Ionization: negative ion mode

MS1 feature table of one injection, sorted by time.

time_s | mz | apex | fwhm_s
882 | 407.272 | 1.8e1 | 6
882 | 682.315 | 1.0e1 | 5
883 | 887.678 | 3.4e1 | 13
883 | 711.498 | 2.3e1 | 8
883 | 163.865 | 1.2e1 | 5
883 | 171.835 | 1.1e1 | 3
884 | 326.764 | 1.9e1 | 6
884 | 406.271 | 4.0e1 | 11
884 | 127.873 | 1.0e1 | 6
884 | 615.542 | 9.1e0 | 3
885 | 451.332 | 3.5e1 | 8
885 | 873.678 | 2.0e1 | 5
885 | 314.731 | 1.3e1 | 6
885 | 931.679 | 8.5e0 | 4
885 | 164.844 | 8.1e0 | 5
886 | 903.675 | 6.2e1 | 21
886 | 915.684 | 3.2e1 | 10
886 | 118.898 | 1.3e1 | 4
886 | 118.929 | 1.0e1 | 5
886 | 101.926 | 9.9e0 | 3
886 | 915.666 | 3.3e1 | 7
886 | 148.906 | 8.1e0 | 6
887 | 174.831 | 5.6e1 | 6
887 | 481.328 | 2.9e1 | 4
887 | 208.826 | 1.8e1 | 5
887 | 874.673 | 1.8e1 | 5
887 | 174.827 | 5.0e1 | 6
887 | 669.513 | 2.5e1 | 3
887 | 197.803 | 2.3e1 | 5
887 | 114.936 | 1.8e1 | 6
887 | 140.869 | 1.5e1 | 10
887 | 886.681 | 1.1e1 | 4
888 | 532.980 | 8.1e0 | 3
888 | 164.839 | 1.2e1 | 5
888 | 153.869 | 9.1e0 | 7
889 | 125.928 | 2.0e1 | 17
889 | 700.515 | 1.7e1 | 6
889 | 138.870 | 3.0e1 | 8
889 | 916.658 | 1.5e1 | 7
890 | 101.933 | 1.3e1 | 3
890 | 263.163 | 6.0e1 | 7
890 | 486.296 | 1.9e1 | 4
890 | 171.830 | 1.1e1 | 5
891 | 113.924 | 1.2e1 | 8
891 | 188.903 | 9.2e0 | 5
891 | 216.852 | 1.2e1 | 3
892 | 264.173 | 1.2e1 | 8
892 | 112.983 | 2.5e1 | 9
892 | 184.861 | 1.3e1 | 3
893 | 134.894 | 6.0e1 | 9
893 | 711.501 | 2.2e1 | 8
893 | 916.689 | 1.8e1 | 3
893 | 294.183 | 1.6e1 | 6
893 | 325.183 | 4.7e1 | 3
893 | 888.693 | 3.2e1 | 7
893 | 197.808 | 2.4e1 | 12
893 | 917.669 | 1.9e1 | 6
894 | 465.334 | 3.7e1 | 5
894 | 178.861 | 2.8e1 | 5
894 | 199.802 | 1.2e1 | 4
894 | 112.986 | 1.9e1 | 3
895 | 321.217 | 2.3e1 | 2
895 | 494.106 | 2.2e1 | 9
895 | 253.214 | 1.3e1 | 5
896 | 904.662 | 3.3e1 | 3
896 | 113.926 | 1.8e1 | 5
896 | 162.840 | 2.9e1 | 2
896 | 182.862 | 1.6e1 | 5
896 | 164.836 | 1.5e1 | 5
896 | 249.146 | 1.4e1 | 3
896 | 326.754 | 1.1e1 | 4
897 | 173.833 | 1.1e1 | 4
897 | 485.282 | 6.0e1 | 10
897 | 174.829 | 5.5e1 | 5
897 | 494.115 | 2.5e1 | 6
897 | 885.679 | 2.3e1 | 5
897 | 180.863 | 2.2e1 | 9
897 | 208.823 | 1.9e1 | 4
897 | 794.593 | 1.8e1 | 5
898 | 492.106 | 3.0e1 | 12
898 | 161.866 | 1.5e1 | 2
898 | 874.664 | 2.4e1 | 6
898 | 437.320 | 2.2e1 | 5
898 | 407.266 | 2.2e1 | 6
898 | 264.166 | 1.9e1 | 5
898 | 925.224 | 9.6e0 | 4
899 | 451.340 | 3.3e1 | 7
899 | 486.291 | 2.2e1 | 4
899 | 101.933 | 1.7e1 | 6
899 | 199.812 | 1.5e1 | 4
900 | 406.265 | 5.0e1 | 4
900 | 325.184 | 3.7e1 | 4
900 | 793.615 | 2.5e1 | 3
900 | 886.677 | 2.5e1 | 7
901 | 293.181 | 7.4e1 | 8
901 | 494.101 | 2.8e1 | 4
901 | 326.186 | 1.8e1 | 4
901 | 135.899 | 1.2e1 | 5
902 | 888.673 | 2.9e1 | 7
902 | 670.498 | 2.0e1 | 4
